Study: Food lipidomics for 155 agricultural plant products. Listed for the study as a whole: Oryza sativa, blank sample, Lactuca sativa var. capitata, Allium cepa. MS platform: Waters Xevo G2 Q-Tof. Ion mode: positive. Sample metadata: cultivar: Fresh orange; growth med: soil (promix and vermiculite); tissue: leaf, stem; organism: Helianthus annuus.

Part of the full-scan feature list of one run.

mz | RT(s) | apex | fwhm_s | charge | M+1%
715.491 | 776 | 3.1e2 | 4 | - | -
186.044 | 776 | 5.6e2 | 8 | - | -
688.483 | 777 | 4.6e2 | 2 | - | -
190.962 | 777 | 4.1e2 | 2 | - | -
710.473 | 777 | 3.2e2 | 5 | - | -
205.073 | 777 | 4.5e2 | 2 | - | -
188.958 | 778 | 9.3e2 | 7 | - | -
170.125 | 778 | 5.4e2 | 3 | - | -
716.513 | 778 | 3.5e2 | 4 | - | -
144.981 | 779 | 5.6e2 | 4 | - | -
714.521 | 779 | 4.1e2 | 2 | - | -
956.519 | 779 | 3.9e2 | 2 | - | -
190.958 | 779 | 8.4e2 | 2 | - | -
712.489 | 781 | 7.7e2 | 2 | - | -
712.503 | 781 | 3.6e2 | 4 | - | -
129.105 | 781 | 3.1e2 | 3 | - | -
690.492 | 781 | 4.3e2 | 2 | - | -
691.498 | 781 | 3.8e2 | 2 | - | -
1276.054 | 781 | 3.1e2 | 2 | - | -
190.960 | 782 | 6.4e2 | 2 | - | -
713.486 | 782 | 3.6e2 | 2 | - | -
171.150 | 782 | 4.7e2 | 2 | - | -
712.469 | 782 | 3.3e2 | 2 | - | -
200.062 | 782 | 5.6e2 | 5 | - | -
714.496 | 782 | 4.9e2 | 5 | - | -
186.049 | 782 | 3.2e2 | 3 | - | -
170.130 | 782 | 6.0e2 | 5 | - | -
118.087 | 782 | 5.2e2 | 7 | - | -
575.502 | 782 | 3.4e2 | 3 | - | -
167.016 | 783 | 3.4e2 | 2 | - | -
111.089 | 783 | 4.4e2 | 2 | - | -
186.044 | 784 | 5.4e2 | 3 | - | -
146.984 | 785 | 4.4e2 | 2 | - | -
188.962 | 785 | 6.8e2 | 2 | - | -
118.087 | 785 | 5.2e2 | 2 | - | -
103.954 | 785 | 3.8e2 | 3 | - | -
146.981 | 786 | 5.3e2 | 3 | - | -
181.027 | 786 | 3.8e2 | 1 | - | -
712.493 | 786 | 4.8e2 | 4 | - | -
147.929 | 787 | 9.4e2 | 1 | - | -
690.511 | 787 | 5.4e2 | 2 | - | -
190.957 | 789 | 7.8e2 | 7 | - | -
188.953 | 789 | 3.4e2 | 2 | - | -
712.480 | 790 | 4.8e2 | 1 | - | -
241.202 | 791 | 3.9e2 | 2 | - | -
190.961 | 793 | 5.8e2 | 5 | - | -
103.958 | 793 | 4.2e2 | 2 | - | -
197.006 | 795 | 3.8e2 | 3 | - | -
145.984 | 795 | 3.2e2 | 4 | - | -
188.959 | 796 | 6.1e2 | 7 | - | -
170.135 | 797 | 4.0e2 | 3 | - | -
170.130 | 797 | 5.1e2 | 5 | - | -
103.957 | 798 | 7.9e2 | 5 | - | -
118.088 | 801 | 4.6e2 | 4 | - | -
956.528 | 801 | 3.5e2 | 2 | - | -
188.957 | 803 | 6.0e2 | 4 | - | -
145.982 | 803 | 4.2e2 | 2 | - | -
171.133 | 803 | 3.2e2 | 2 | - | -
186.045 | 803 | 3.3e2 | 2 | - | -
149.931 | 804 | 8.5e2 | 7 | - | -
196.997 | 804 | 3.9e2 | 1 | - | -
190.958 | 804 | 7.1e2 | 9 | - | -
149.928 | 807 | 4.9e2 | 1 | - | -
105.952 | 807 | 4.7e2 | 1 | - | -
170.130 | 807 | 3.4e2 | 3 | - | -
217.109 | 808 | 3.6e2 | 1 | - | -
188.959 | 808 | 5.9e2 | 4 | - | -
105.955 | 810 | 6.0e2 | 2 | - | -
190.956 | 810 | 7.3e2 | 3 | - | -
170.126 | 810 | 4.6e2 | 3 | - | -
118.088 | 811 | 4.6e2 | 3 | - | -
171.150 | 812 | 5.8e2 | 2 | - | -
188.955 | 812 | 5.4e2 | 2 | - | -
147.932 | 813 | 9.6e2 | 9 | - | -
105.955 | 813 | 3.4e2 | 2 | - | -
188.959 | 814 | 5.3e2 | 6 | - | -
169.132 | 816 | 3.9e2 | 3 | - | -
147.931 | 816 | 6.9e2 | 2 | - | -
118.086 | 817 | 7.3e2 | 2 | - | -
105.954 | 817 | 4.1e2 | 2 | - | -
147.926 | 817 | 1.0e3 | 2 | - | -
171.151 | 817 | 3.7e2 | 2 | - | -
147.934 | 819 | 7.2e2 | 3 | - | -
118.082 | 821 | 4.6e2 | 1 | - | -
103.954 | 821 | 3.6e2 | 1 | - | -
188.959 | 821 | 5.6e2 | 3 | - | -
190.952 | 821 | 3.4e2 | 1 | - | -
171.144 | 822 | 5.5e2 | 3 | - | -
147.931 | 822 | 9.4e2 | 2 | - | -
149.931 | 823 | 7.4e2 | 9 | - | -
171.148 | 823 | 3.7e2 | 2 | - | -
155.972 | 824 | 4.2e2 | 1 | - | -
170.126 | 824 | 6.2e2 | 8 | - | -
182.988 | 824 | 3.1e2 | 1 | - | -
170.131 | 825 | 6.0e2 | 4 | - | -
129.102 | 825 | 4.0e2 | 1 | - | -
147.930 | 825 | 1.0e3 | 2 | - | -
188.956 | 825 | 5.6e2 | 2 | - | -
147.934 | 826 | 8.2e2 | 2 | - | -
190.958 | 829 | 9.6e2 | 3 | - | -
